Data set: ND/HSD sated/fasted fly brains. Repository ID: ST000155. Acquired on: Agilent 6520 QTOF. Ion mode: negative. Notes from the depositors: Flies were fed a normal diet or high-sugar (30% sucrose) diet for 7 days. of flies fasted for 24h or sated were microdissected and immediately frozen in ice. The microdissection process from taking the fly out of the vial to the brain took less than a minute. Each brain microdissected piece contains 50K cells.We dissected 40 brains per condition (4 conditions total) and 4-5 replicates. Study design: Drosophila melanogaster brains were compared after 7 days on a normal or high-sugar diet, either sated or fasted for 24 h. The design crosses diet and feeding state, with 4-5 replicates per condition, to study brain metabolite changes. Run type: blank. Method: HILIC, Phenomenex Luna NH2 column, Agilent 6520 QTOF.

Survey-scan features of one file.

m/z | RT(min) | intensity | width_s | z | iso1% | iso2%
374.858 | 28.28 | 6.4e2 | 20 | - | - | -
561.815 | 28.28 | 5.7e2 | 7 | - | - | -
684.794 | 28.28 | 5.4e2 | 13 | - | - | -
997.020 | 28.28 | 5.3e2 | 8 | - | - | -
289.907 | 28.30 | 6.5e2 | 30 | - | - | -
270.931 | 28.32 | 7.4e2 | 11 | - | - | -
166.026 | 28.32 | 7.3e2 | 13 | - | - | -
399.866 | 28.33 | 1.0e3 | 11 | - | - | -
492.802 | 28.33 | 5.9e2 | 17 | - | - | -
173.077 | 28.35 | 1.2e3 | 35 | - | - | -
691.974 | 28.35 | 1.1e3 | 50 | - | - | -
374.852 | 28.35 | 8.2e2 | 8 | - | - | -
366.890 | 28.35 | 7.4e2 | 6 | - | - | -
314.902 | 28.38 | 1.2e3 | 30 | - | - | -
247.049 | 28.38 | 6.9e2 | 13 | - | - | -
690.763 | 28.38 | 6.1e2 | 61 | - | - | -
400.861 | 28.38 | 6.1e2 | 46 | - | - | -
249.157 | 28.38 | 5.6e2 | 8 | - | - | -
339.896 | 28.40 | 9.9e2 | 41 | - | - | -
256.236 | 28.40 | 5.7e2 | 16 | - | - | -
227.199 | 28.42 | 7.6e2 | 14 | - | - | -
198.953 | 28.42 | 6.4e2 | 19 | - | - | -
330.985 | 28.42 | 6.0e2 | 13 | - | - | -
317.896 | 28.42 | 5.2e2 | 14 | - | - | -
358.877 | 28.43 | 9.4e2 | 6 | - | - | -
168.965 | 28.43 | 7.3e2 | 12 | - | - | -
166.021 | 28.43 | 6.2e2 | 11 | - | - | -
807.993 | 28.43 | 5.2e2 | 28 | - | - | -
260.920 | 28.45 | 9.8e2 | 11 | - | - | -
537.806 | 28.47 | 9.6e2 | 52 | - | - | -
682.794 | 28.47 | 9.1e2 | 12 | - | - | -
227.202 | 28.47 | 7.4e2 | 17 | - | - | -
550.765 | 28.47 | 6.8e2 | 26 | - | - | -
356.846 | 28.48 | 6.4e2 | 40 | - | - | -
233.154 | 28.48 | 5.3e2 | 8 | - | - | -
285.046 | 28.50 | 1.3e3 | 16 | - | - | -
260.916 | 28.50 | 1.2e3 | 9 | - | - | -
416.875 | 28.50 | 1.1e3 | 7 | - | - | -
276.878 | 28.50 | 6.4e2 | 12 | - | - | -
958.972 | 28.50 | 5.2e2 | 31 | - | - | -
174.057 | 28.52 | 1.0e3 | 17 | - | - | -
193.054 | 28.52 | 8.1e2 | 36 | - | - | -
595.787 | 28.53 | 1.0e3 | 50 | - | - | -
196.906 | 28.55 | 1.2e3 | 11 | - | - | -
734.766 | 28.55 | 8.3e2 | 45 | - | - | -
538.946 | 28.55 | 5.4e2 | 9 | - | - | -
350.112 | 28.55 | 5.3e2 | 16 | - | - | -
366.887 | 28.57 | 7.6e2 | 22 | - | - | -
317.892 | 28.57 | 7.2e2 | 24 | - | - | -
330.846 | 28.57 | 5.9e2 | 28 | - | - | -
268.156 | 28.57 | 5.8e2 | 38 | - | - | -
272.879 | 28.58 | 6.4e2 | 27 | - | - | -
195.031 | 28.58 | 6.1e2 | 18 | - | - | -
356.997 | 28.60 | 1.1e3 | 12 | - | - | -
417.073 | 28.60 | 7.2e2 | 11 | - | - | -
544.843 | 28.60 | 6.7e2 | 30 | - | - | -
337.064 | 28.60 | 6.1e2 | 43 | - | - | -
233.047 | 28.62 | 7.7e2 | 6 | - | - | -
332.908 | 28.62 | 6.9e2 | 13 | - | - | -
196.905 | 28.63 | 1.1e3 | 20 | - | - | -
177.039 | 28.63 | 1.0e3 | 65 | - | - | -
442.870 | 28.63 | 9.5e2 | 62 | - | - | -
141.016 | 28.63 | 7.6e2 | 113 | - | - | -
434.969 | 28.63 | 7.1e2 | 22 | - | - | -
313.902 | 28.63 | 5.5e2 | 9 | - | - | -
622.818 | 28.65 | 7.0e2 | 20 | - | - | -
312.979 | 28.65 | 6.0e2 | 7 | - | - | -
174.061 | 28.67 | 7.7e2 | 17 | - | - | -
716.765 | 28.67 | 5.6e2 | 17 | - | - | -
115.077 | 28.68 | 9.3e2 | 20 | - | - | -
655.794 | 28.68 | 7.6e2 | 33 | - | - | -
372.864 | 28.68 | 7.0e2 | 11 | - | - | -
211.929 | 28.70 | 5.9e2 | 6 | - | - | -
354.856 | 28.72 | 1.1e3 | 131 | - | - | -
289.909 | 28.72 | 6.0e2 | 23 | - | - | -
614.783 | 28.73 | 7.2e2 | 30 | - | - | -
605.996 | 28.73 | 6.1e2 | 17 | - | - | -
357.998 | 28.73 | 5.6e2 | 18 | - | - | -
494.943 | 28.73 | 5.2e2 | 10 | - | - | -
272.883 | 28.75 | 8.1e2 | 8 | - | - | -
195.035 | 28.75 | 7.4e2 | 23 | - | - | -
432.827 | 28.75 | 5.5e2 | 11 | - | - | -
561.814 | 28.77 | 6.7e2 | 13 | - | - | -
176.930 | 28.80 | 9.4e2 | 51 | - | - | -
254.903 | 28.80 | 6.7e2 | 7 | - | - | -
332.901 | 28.80 | 5.3e2 | 17 | - | - | -
502.837 | 28.82 | 8.5e2 | 46 | - | - | -
431.834 | 28.82 | 7.7e2 | 73 | - | - | -
129.092 | 28.82 | 6.3e2 | 27 | - | - | -
166.021 | 28.82 | 5.3e2 | 9 | - | - | -
212.916 | 28.83 | 9.3e2 | 27 | - | - | -
176.934 | 28.83 | 6.0e2 | 9 | - | - | -
312.985 | 28.83 | 5.2e2 | 8 | - | - | -
313.907 | 28.85 | 6.7e2 | 42 | - | - | -
314.904 | 28.87 | 1.2e3 | 8 | - | - | -
260.916 | 28.87 | 9.1e2 | 11 | - | - | -
174.059 | 28.87 | 8.3e2 | 22 | - | - | -
317.888 | 28.87 | 6.8e2 | 10 | - | - | -
492.802 | 28.87 | 6.0e2 | 17 | - | - | -
672.758 | 28.88 | 6.3e2 | 16 | - | - | -
596.807 | 28.90 | 8.5e2 | 15 | - | - | -
371.866 | 28.90 | 8.4e2 | 75 | - | - | -
254.911 | 28.90 | 8.1e2 | 12 | - | - | -
786.752 | 28.90 | 5.2e2 | 19 | - | - | -
432.833 | 28.92 | 7.0e2 | 30 | - | - | -
379.908 | 28.92 | 6.9e2 | 29 | - | - | -
227.200 | 28.93 | 9.0e2 | 19 | - | - | -
516.805 | 28.93 | 8.9e2 | 32 | - | - | -
426.083 | 28.93 | 8.2e2 | 11 | - | - | -
734.777 | 28.93 | 5.5e2 | 11 | - | - | -
276.926 | 28.95 | 5.3e2 | 8 | - | - | -
260.919 | 28.97 | 1.1e3 | 43 | - | - | -
247.047 | 28.97 | 7.8e2 | 34 | - | - | -
252.014 | 28.97 | 5.8e2 | 6 | - | - | -
330.915 | 28.98 | 1.2e3 | 110 | - | - | -
494.950 | 28.98 | 5.5e2 | 17 | - | - | -
958.967 | 28.98 | 5.4e2 | 6 | - | - | -
434.097 | 29.00 | 5.8e2 | 16 | - | - | -
708.773 | 29.02 | 6.5e2 | 60 | - | - | -
655.788 | 29.03 | 6.9e2 | 35 | - | - | -
630.793 | 29.03 | 6.8e2 | 44 | - | - | -
621.823 | 29.03 | 5.9e2 | 56 | - | - | -
193.054 | 29.05 | 9.2e2 | 26 | - | - | -
339.896 | 29.05 | 8.3e2 | 44 | - | - | -
227.204 | 29.05 | 8.0e2 | 22 | - | - | -
984.003 | 29.05 | 7.5e2 | 28 | - | - | -
1015.982 | 29.05 | 7.1e2 | 33 | - | - | -
499.839 | 29.07 | 1.1e3 | 20 | - | - | -
684.786 | 29.07 | 5.3e2 | 6 | - | - | -
253.020 | 29.08 | 1.2e3 | 26 | - | - | -
353.861 | 29.08 | 7.3e2 | 10 | - | - | -
319.885 | 29.08 | 6.0e2 | 26 | - | - | -
613.782 | 29.08 | 6.0e2 | 9 | - | - | -
350.109 | 29.08 | 5.5e2 | 13 | - | - | -
400.858 | 29.08 | 5.2e2 | 11 | - | - | -
196.902 | 29.10 | 9.2e2 | 11 | - | - | -
658.792 | 29.10 | 7.6e2 | 63 | - | - | -
117.000 | 29.10 | 7.2e2 | 40 | - | - | -
195.031 | 29.10 | 7.1e2 | 14 | - | - | -
1031.984 | 29.10 | 5.7e2 | 19 | - | - | -
330.847 | 29.10 | 5.4e2 | 14 | - | - | -
654.745 | 29.10 | 5.3e2 | 12 | - | - | -
253.022 | 29.12 | 1.0e3 | 27 | - | - | -
639.781 | 29.12 | 8.6e2 | 36 | - | - | -
538.945 | 29.12 | 5.2e2 | 36 | - | - | -
177.042 | 29.13 | 9.6e2 | 15 | - | - | -
276.930 | 29.13 | 6.3e2 | 9 | - | - | -
332.913 | 29.13 | 6.2e2 | 7 | - | - | -
166.020 | 29.13 | 5.9e2 | 8 | - | - | -
256.238 | 29.13 | 5.2e2 | 22 | - | - | -
700.789 | 29.15 | 6.2e2 | 15 | - | - | -
551.815 | 29.15 | 6.1e2 | 16 | - | - | -
807.993 | 29.15 | 5.3e2 | 17 | - | - | -
129.093 | 29.17 | 7.6e2 | 11 | - | - | -
94.981 | 29.17 | 5.3e2 | 30 | - | - | -
196.906 | 29.18 | 8.9e2 | 35 | - | - | -
275.106 | 29.18 | 5.2e2 | 24 | - | - | -
431.833 | 29.20 | 6.0e2 | 44 | - | - | -
596.803 | 29.22 | 9.5e2 | 11 | - | - | -
491.805 | 29.22 | 6.6e2 | 15 | - | - | -
227.200 | 29.23 | 9.9e2 | 6 | - | - | -
657.791 | 29.23 | 9.4e2 | 53 | - | - | -
374.854 | 29.23 | 9.2e2 | 35 | - | - | -
682.789 | 29.23 | 9.0e2 | 85 | - | - | -
372.866 | 29.23 | 7.7e2 | 35 | - | - | -
330.984 | 29.23 | 7.5e2 | 16 | - | - | -
516.794 | 29.23 | 7.4e2 | 13 | - | - | -
494.948 | 29.23 | 6.2e2 | 17 | - | - | -
490.804 | 29.25 | 1.1e3 | 13 | - | - | -
138.937 | 29.25 | 1.1e3 | 147 | - | - | -
212.916 | 29.25 | 8.6e2 | 13 | - | - | -
198.953 | 29.25 | 6.5e2 | 50 | - | - | -
276.878 | 29.25 | 6.2e2 | 31 | - | - | -
550.762 | 29.25 | 5.7e2 | 16 | - | - | -
358.874 | 29.28 | 7.9e2 | 8 | - | - | -
270.937 | 29.28 | 7.1e2 | 8 | - | - | -
448.986 | 29.28 | 5.5e2 | 35 | - | - | -
595.793 | 29.30 | 8.5e2 | 8 | - | - | -
372.871 | 29.30 | 5.2e2 | 11 | - | - | -
379.912 | 29.32 | 7.5e2 | 40 | - | - | -
272.880 | 29.32 | 7.4e2 | 28 | - | - | -
275.879 | 29.32 | 6.2e2 | 19 | - | - | -
416.874 | 29.33 | 1.2e3 | 32 | - | - | -
478.838 | 29.33 | 8.7e2 | 113 | - | - | -
293.177 | 29.35 | 8.6e2 | 47 | - | - | -
379.906 | 29.35 | 7.7e2 | 23 | - | - | -
176.980 | 29.35 | 5.9e2 | 10 | - | - | -
199.170 | 29.37 | 9.2e2 | 37 | - | - | -
356.847 | 29.37 | 5.6e2 | 45 | - | - | -
320.889 | 29.37 | 5.2e2 | 11 | - | - | -
276.930 | 29.38 | 1.1e3 | 6 | - | - | -
501.840 | 29.38 | 9.5e2 | 85 | - | - | -
254.907 | 29.38 | 8.0e2 | 32 | - | - | -
672.753 | 29.38 | 7.0e2 | 37 | - | - | -
256.235 | 29.38 | 6.0e2 | 5 | - | - | -
173.077 | 29.40 | 9.7e2 | 54 | - | - | -
337.062 | 29.40 | 5.8e2 | 25 | - | - | -
734.762 | 29.42 | 6.5e2 | 13 | - | - | -
314.902 | 29.43 | 1.0e3 | 79 | - | - | -
560.808 | 29.43 | 8.2e2 | 41 | - | - | -
